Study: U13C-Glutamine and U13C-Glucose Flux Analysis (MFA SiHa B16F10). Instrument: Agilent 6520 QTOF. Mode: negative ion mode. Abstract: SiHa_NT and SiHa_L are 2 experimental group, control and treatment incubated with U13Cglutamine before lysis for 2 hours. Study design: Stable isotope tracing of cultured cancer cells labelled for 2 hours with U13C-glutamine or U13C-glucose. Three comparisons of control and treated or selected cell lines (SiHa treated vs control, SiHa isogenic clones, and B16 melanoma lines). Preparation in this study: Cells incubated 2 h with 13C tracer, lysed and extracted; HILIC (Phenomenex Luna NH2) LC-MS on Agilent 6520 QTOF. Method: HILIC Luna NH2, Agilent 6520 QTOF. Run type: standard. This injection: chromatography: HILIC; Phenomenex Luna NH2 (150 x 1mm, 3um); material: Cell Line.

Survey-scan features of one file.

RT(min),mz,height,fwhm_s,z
19.93,550.508,3.6e3,29,2
19.95,403.558,3.5e5,25,2
19.95,414.549,1.9e4,27,1
19.95,832.067,1.8e4,24,1
19.95,830.100,1.5e4,26,-
19.95,520.525,6.2e3,29,2
19.95,473.530,4.0e3,28,2
19.95,461.056,3.2e3,25,-
19.95,272.956,2.6e3,14,-
19.96,808.120,2.7e5,23,1
19.96,407.551,6.6e3,25,-
19.96,502.515,5.8e3,28,2
19.96,728.152,5.6e3,25,1
19.96,928.052,3.8e3,24,1
19.96,910.043,3.4e3,22,1
19.98,424.954,2.9e3,22,-
19.98,501.531,2.8e3,25,-
20.00,338.990,9.9e4,22,1
20.00,433.541,3.0e4,26,2
20.00,134.049,1.2e4,36,-
20.00,360.972,8.8e3,23,-
20.00,336.030,4.2e3,28,-
20.00,399.098,3.7e3,28,-
20.00,481.536,3.0e3,25,-
20.01,472.530,1.6e4,26,-
20.01,398.956,1.6e4,24,1
20.01,850.078,1.3e4,21,1
20.01,380.921,2.6e3,7,-
20.03,458.923,6.7e3,27,-
20.03,673.064,4.7e3,24,1
20.03,272.958,2.7e3,44,-
20.05,541.502,2.6e3,13,2
20.06,332.019,8.2e3,23,2
20.06,408.028,3.5e3,13,-
20.08,473.031,6.3e3,27,-
20.10,665.042,5.7e3,21,-
20.10,379.538,3.5e3,24,2
20.11,388.054,1.5e4,23,-
20.11,388.548,1.0e4,22,2
20.13,378.530,4.8e3,21,2
20.13,398.543,4.7e3,22,-
20.13,760.078,3.1e3,24,-
20.15,776.107,2.1e4,23,1
20.16,380.546,8.7e3,21,-
20.18,387.552,5.1e4,23,-
20.18,798.090,3.2e3,24,1
20.20,521.010,3.3e3,9,-
20.20,381.053,2.8e3,10,-
20.23,464.002,3.4e3,20,-
20.26,519.996,8.7e3,21,-
20.28,442.019,6.0e4,20,1
20.30,597.972,2.7e3,19,-
20.31,383.549,3.7e3,24,-
20.33,744.084,4.0e4,24,1
20.35,382.551,2.2e4,29,2
20.36,766.104,1.6e4,27,1
20.36,449.520,3.0e3,23,2
20.41,371.541,7.0e4,22,2
20.41,444.961,2.6e3,7,-
20.43,176.050,3.7e3,7,-
20.45,479.503,3.6e3,20,1
20.45,786.041,3.4e3,21,-
20.45,304.014,3.3e3,17,-
20.45,440.513,2.8e3,21,-
20.45,401.524,2.8e3,13,-
20.45,488.508,2.7e3,23,2
20.48,194.938,4.1e3,39,-
20.48,264.010,2.9e3,81,-
20.66,379.912,2.8e3,43,-
20.70,413.873,2.6e3,16,-
20.71,176.048,4.0e3,150,-
20.73,285.050,2.9e3,52,1
20.78,338.988,2.9e3,30,-
20.80,207.072,1.2e4,145,-
20.85,184.988,8.3e3,13,-
20.85,427.549,2.8e3,11,-
20.86,184.989,9.0e3,20,-
20.93,312.901,4.0e3,54,-
20.93,174.061,2.8e3,261,-
20.96,406.545,1.2e4,23,2
21.06,194.938,3.9e3,26,-
21.08,318.515,3.9e3,121,-
21.10,194.908,5.4e3,34,-
21.13,233.927,4.3e3,138,-
21.25,234.926,4.7e3,10,-
21.30,264.010,3.5e3,88,-
21.35,356.997,3.1e3,115,-
21.43,413.868,3.1e3,42,-
21.46,430.838,2.9e3,77,-
21.65,194.936,3.6e3,8,-
21.75,408.011,2.6e3,22,-
21.80,158.928,2.9e3,21,-
21.81,583.966,5.6e3,18,1
21.81,638.031,3.0e3,148,-
21.83,505.990,1.8e5,20,1
21.83,547.946,1.9e4,19,1
21.83,448.005,6.8e3,24,-
21.83,661.945,5.0e3,20,-
21.85,426.024,5.7e4,20,1
21.86,565.956,1.5e4,20,1
21.86,527.971,1.4e4,22,-
21.88,643.932,4.6e3,16,1
21.88,504.000,4.4e3,22,-
21.88,285.050,2.8e3,67,-
21.93,544.848,4.0e3,231,1
21.96,260.923,2.8e3,90,-
22.06,194.938,3.6e3,9,-
22.06,604.815,2.6e3,278,-
22.15,441.874,8.0e3,347,-
22.15,413.873,3.4e3,10,-
22.16,194.927,3.8e3,9,-
22.16,264.009,2.6e3,61,-
22.21,439.878,9.9e3,355,-
22.21,682.792,5.3e3,384,-
22.26,194.908,4.3e3,7,-
22.26,194.939,3.5e3,7,-
22.30,356.996,3.5e3,208,-
22.33,257.927,6.8e3,312,-
22.34,413.869,3.6e3,14,-
22.38,318.891,6.9e3,118,-
22.39,501.841,4.4e3,384,-
22.39,194.928,4.3e3,6,-
22.41,621.827,3.8e3,299,-
22.43,623.825,3.0e3,284,-
22.54,260.921,3.5e3,281,-
22.61,622.825,6.4e3,305,-
22.66,543.965,9.2e3,24,1
22.68,464.000,5.8e3,25,-
22.68,214.918,2.9e3,9,-
22.69,521.985,1.5e5,20,1
22.69,158.928,2.8e3,23,-
22.69,543.851,2.8e3,254,-
22.71,563.940,1.1e4,20,1
22.71,519.994,3.5e3,22,-
22.71,703.932,2.8e3,17,1
22.73,442.019,5.0e4,22,1
22.73,581.950,2.3e4,20,1
22.73,659.929,5.2e3,18,1
22.73,677.938,4.1e3,18,1
22.89,194.938,3.3e3,20,-
22.96,681.794,3.5e3,378,-
23.06,194.932,3.3e3,6,-
23.08,379.911,4.1e3,273,-
23.11,258.923,2.2e4,391,-
23.14,186.976,3.3e3,133,-
23.14,699.802,2.7e3,336,-
23.16,259.923,4.5e3,322,-
23.18,380.908,8.1e3,322,-
23.23,186.977,2.7e3,6,-
23.29,440.874,2.1e4,383,-
23.29,700.801,3.9e3,379,-
23.29,413.865,3.4e3,35,-
23.33,502.839,3.4e3,351,-
23.38,518.851,1.9e4,386,-
23.43,500.841,1.1e4,384,-
23.43,442.872,4.9e3,370,-
23.46,232.927,4.3e4,170,-
23.46,517.854,8.9e3,389,-
23.46,579.817,6.8e3,387,-
23.46,176.046,3.7e3,8,-
23.53,683.791,3.2e3,369,-
23.54,413.864,4.3e3,25,-
23.61,254.910,2.6e3,157,-
23.64,318.890,7.4e3,272,-
23.66,260.924,2.8e3,14,-
23.68,520.850,5.7e3,386,-
23.73,176.047,4.1e3,181,-
23.74,499.844,5.3e3,389,-
23.74,214.916,4.0e3,175,-
23.74,760.768,3.7e3,378,-
23.79,285.050,3.4e3,164,-
23.84,186.975,3.7e3,145,-
23.84,194.936,3.1e3,6,-
23.89,194.933,3.7e3,7,-
23.98,596.825,3.7e3,290,-
24.03,339.899,3.7e3,388,-
24.06,337.900,2.6e4,389,-
24.14,578.818,1.4e4,390,-
24.14,560.810,3.1e3,381,-
24.16,519.851,8.1e3,389,-
24.21,335.904,2.7e4,390,-
24.21,338.899,1.9e4,390,-
24.24,275.885,2.7e3,13,-
24.29,336.901,1.1e5,393,-
24.29,413.858,4.1e3,16,-
24.33,174.958,1.7e4,243,-
24.33,194.938,3.1e3,8,-
24.36,580.816,4.9e3,393,-
24.39,413.828,3.7e3,10,-
24.54,275.883,2.7e3,179,-
24.63,253.023,3.8e3,303,-
24.74,176.049,3.7e3,21,-
24.78,413.859,4.4e3,26,-
24.91,637.787,2.7e3,244,-
24.96,194.938,2.9e3,6,-
24.99,596.825,3.2e3,7,-
25.04,275.884,2.7e3,17,-
25.09,194.932,2.8e3,9,-
25.13,413.875,4.4e3,15,-
25.16,413.827,4.2e3,15,-
25.18,194.940,3.1e3,6,-
25.23,253.024,3.3e3,13,1
25.33,413.826,4.4e3,8,-
25.36,521.983,3.1e3,29,-
25.38,312.901,6.9e3,242,-
25.39,285.051,2.8e3,15,-
25.41,413.861,4.6e3,10,-
25.48,655.796,2.7e3,244,-
25.53,234.923,8.3e3,150,-
25.53,196.906,3.3e3,251,-
25.54,577.821,6.7e3,387,-
25.54,596.820,3.7e3,16,-
25.58,275.882,2.8e3,27,-
25.59,413.852,4.2e3,15,-
25.64,194.933,3.0e3,4,-
25.66,331.000,2.6e3,95,-
25.78,186.977,3.6e3,9,-
25.81,639.785,2.8e3,244,-
25.88,257.927,4.7e3,77,-
26.04,455.837,4.2e3,203,-
26.09,259.924,3.7e3,67,-
26.21,476.842,1.3e4,248,-
26.21,413.876,4.6e3,33,-
26.26,656.794,5.8e3,294,-
26.28,413.828,4.5e3,33,-
26.29,477.842,3.8e3,241,-
26.29,399.865,3.7e3,252,-
26.34,331.000,2.7e3,20,-
26.38,657.794,3.3e3,239,-
26.44,354.957,3.3e3,165,-
26.46,457.834,6.8e3,247,-
26.51,638.784,5.1e3,297,-
26.58,398.865,1.4e4,305,-
26.58,596.820,3.8e3,64,1
26.58,199.002,3.2e3,190,-
26.58,356.996,2.7e3,132,-
26.59,456.834,1.6e4,253,-
26.59,536.809,6.1e3,217,1
26.61,396.867,6.6e4,307,-
26.61,474.844,4.7e4,244,1
26.61,274.883,1.4e4,292,-
26.61,458.832,5.2e3,249,1
26.61,533.814,4.7e3,181,-
26.63,174.958,1.8e4,178,-
26.63,414.876,1.7e4,253,1
26.63,390.967,3.0e3,270,1
26.63,554.819,2.6e3,155,-
26.66,412.827,1.6e4,219,1
26.66,311.904,7.9e3,247,-
26.66,535.810,7.8e3,196,-
26.66,594.778,4.6e3,162,-
26.68,397.867,1.9e4,314,-
26.68,473.847,1.2e4,246,-
26.68,552.819,7.3e3,171,1
26.69,136.939,3.0e4,357,-
26.69,173.960,2.1e4,380,-
26.69,395.871,1.6e4,301,-
26.69,312.902,7.1e3,91,-
26.69,413.875,4.9e3,21,-
26.69,455.838,4.5e3,40,-
26.71,534.811,1.9e4,207,-
26.71,430.837,1.1e4,179,-
26.73,352.860,2.4e4,214,1
26.74,276.881,2.8e3,134,-
26.76,293.893,1.9e4,248,-
26.76,612.788,3.1e3,117,-
26.76,295.892,2.6e3,73,-
26.78,310.904,3.6e4,252,-
26.78,233.927,1.1e4,282,-
26.78,432.835,3.5e3,169,1
26.78,550.770,3.3e3,124,-
26.79,292.894,8.9e4,264,-
26.79,354.858,6.5e3,190,-
26.79,275.884,3.5e3,111,-
26.79,138.937,3.0e3,241,-
26.81,370.871,2.9e4,208,1
26.81,490.804,7.0e3,168,1
26.86,156.948,1.0e4,365,-
26.86,372.868,7.3e3,207,-
26.86,431.837,3.8e3,176,-
26.88,312.989,5.5e3,378,1
26.88,196.907,4.1e3,126,-
26.89,234.925,9.2e3,114,-
26.89,214.916,5.5e3,205,-
26.89,492.803,2.6e3,150,-
26.93,294.892,1.6e4,252,-
26.94,172.960,2.0e5,393,-
26.94,154.950,1.3e5,380,-
26.94,232.927,6.9e4,253,-
26.94,155.949,1.3e4,356,-
26.94,137.939,3.5e3,324,-
26.94,345.015,3.2e3,151,-
26.98,285.049,3.9e3,155,-
27.08,345.017,3.0e3,53,-
27.08,607.383,2.9e3,56,-
27.09,699.389,3.1e3,43,-
27.11,235.183,8.0e3,18,-
27.11,248.974,7.8e3,16,-
27.13,248.977,7.4e3,26,-
27.14,235.186,7.8e3,12,-
27.14,427.004,3.9e3,20,1
27.16,289.061,4.1e4,20,1
27.16,330.996,3.5e3,81,-
27.16,432.265,3.4e3,104,-
27.16,194.916,3.0e3,10,-
27.18,211.083,5.7e4,18,1
27.18,93.038,3.0e4,17,1
27.18,330.999,3.3e3,44,-
27.18,195.032,2.6e3,24,-
27.19,271.104,8.9e4,18,1
27.19,59.018,5.0e4,19,1
27.19,349.027,5.4e3,21,-
27.21,349.077,5.4e3,22,-
27.21,291.060,3.7e3,12,-
27.24,408.994,3.0e3,21,-
27.26,253.023,5.0e3,423,-
27.28,295.162,3.7e3,22,-
27.29,192.072,2.8e3,151,-
27.31,265.151,4.8e4,22,1
27.31,461.292,2.9e3,60,-
27.34,345.118,8.0e3,21,-
27.34,174.061,3.8e3,214,-
27.34,287.101,3.6e3,20,-
27.34,439.117,3.2e3,22,1
27.36,255.236,6.7e3,21,1
27.36,475.304,3.4e3,60,-
27.36,267.150,2.9e3,18,-
27.39,285.102,3.2e4,22,1
27.39,416.271,4.1e3,77,-
27.39,473.293,2.6e3,70,-
27.46,286.915,2.8e3,65,-
27.58,283.267,1.5e4,22,1
27.66,177.042,2.7e3,44,-
27.69,359.121,5.6e3,22,-
27.71,545.102,3.4e3,26,1
27.76,465.173,3.8e4,24,1
27.78,405.159,1.5e5,24,1
27.78,543.102,1.2e4,28,1
27.79,441.135,2.1e4,22,1
27.79,195.035,4.0e3,171,-
27.84,263.007,2.0e4,215,-
28.03,233.926,4.3e3,61,-
28.04,436.971,4.8e3,181,-
28.09,479.177,7.5e3,32,-
28.13,176.898,3.8e3,90,-
28.14,480.180,3.3e3,33,1
28.18,286.914,2.6e3,53,-
28.23,285.049,4.0e3,7,-
28.26,264.009,3.7e3,190,-
28.33,434.973,3.8e3,249,-
28.41,585.343,5.1e3,22,1
28.58,409.246,8.5e3,52,1
28.61,333.270,3.0e3,34,-
28.64,635.209,5.0e3,35,-
28.66,391.290,4.4e4,50,1
28.66,331.269,3.8e4,51,1
28.69,367.359,4.0e3,29,1
28.69,156.947,3.7e3,144,-
28.69,367.245,3.4e3,48,-
28.71,333.270,2.9e3,19,-
28.74,637.209,3.1e3,33,-
28.76,599.233,2.1e4,40,1
28.76,177.043,2.7e3,11,-
28.78,636.212,2.6e3,34,-
28.88,659.200,3.2e3,79,-
29.03,293.892,3.3e3,55,-
29.61,389.310,2.8e4,64,1
29.61,329.289,9.0e3,66,-
29.64,255.234,2.9e3,60,-
29.74,312.990,2.6e3,17,-
30.08,793.309,3.4e3,59,-
30.26,248.974,3.1e3,266,-
30.68,289.060,5.2e3,334,-
31.53,247.044,3.8e3,147,-
31.54,289.063,4.1e3,10,-
31.59,211.078,3.2e3,65,-
32.88,255.234,3.1e3,255,1
33.34,247.043,4.8e3,154,-
33.46,249.038,2.8e3,39,-
34.59,255.232,2.9e3,16,-
